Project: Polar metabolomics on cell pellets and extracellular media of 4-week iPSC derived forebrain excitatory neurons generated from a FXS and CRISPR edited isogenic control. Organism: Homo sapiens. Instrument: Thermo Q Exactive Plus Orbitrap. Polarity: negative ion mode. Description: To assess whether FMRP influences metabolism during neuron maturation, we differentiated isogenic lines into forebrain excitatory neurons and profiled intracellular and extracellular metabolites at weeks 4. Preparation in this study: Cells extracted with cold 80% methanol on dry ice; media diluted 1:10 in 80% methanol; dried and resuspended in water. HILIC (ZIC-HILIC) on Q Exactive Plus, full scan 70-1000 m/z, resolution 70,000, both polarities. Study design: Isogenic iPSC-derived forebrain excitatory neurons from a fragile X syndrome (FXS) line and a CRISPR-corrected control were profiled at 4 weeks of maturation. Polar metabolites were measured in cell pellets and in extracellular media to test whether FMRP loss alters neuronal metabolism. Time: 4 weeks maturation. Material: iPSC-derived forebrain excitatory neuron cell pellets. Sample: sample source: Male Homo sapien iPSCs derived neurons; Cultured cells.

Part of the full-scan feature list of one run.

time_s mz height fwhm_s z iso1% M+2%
518 134.046 4.6e5 30 - - -
518 196.022 2.5e5 18 - - -
518 357.107 1.5e5 10 1 7 -
518 218.035 1.2e5 10 - - -
518 133.064 1.1e5 60 - - -
518 247.093 1.1e5 13 - - -
518 242.221 7.0e4 4 - - -
519 136.042 3.2e5 4 - - -
519 427.126 2.1e5 8 1 7 -
519 91.029 1.8e5 11 - - -
519 123.992 1.6e5 10 - - -
519 548.192 1.0e5 11 1 16 5
519 365.125 9.5e4 8 1 6 -
519 164.115 8.3e4 42 - - -
519 220.032 6.2e4 6 - - -
521 115.039 2.7e5 73 - - -
521 243.075 1.4e5 12 - - -
521 159.029 1.3e5 10 - - -
521 131.081 1.1e5 11 - - -
521 98.973 9.1e4 11 - - -
521 174.087 7.6e4 9 - - -
521 176.071 7.0e4 40 - - -
521 253.145 6.4e4 4 - - -
522 98.035 2.2e5 36 - - -
522 174.064 1.8e5 10 - - -
522 343.128 1.8e5 11 1 17 2
522 226.048 1.3e5 14 - - -
522 315.097 1.2e5 10 - - -
522 182.043 7.0e4 9 - - -
522 343.091 6.5e4 13 - - -
524 158.081 1.6e5 47 - - -
524 246.063 9.2e4 11 - - -
524 131.980 6.7e4 10 - - -
524 128.071 5.8e4 34 - - -
525 154.011 1.2e5 14 - - -
525 329.061 8.0e4 10 - - -
525 187.097 7.8e4 40 - - -
525 205.960 7.2e4 13 - - -
525 125.899 7.0e4 37 - - -
525 343.020 6.7e4 11 - - -
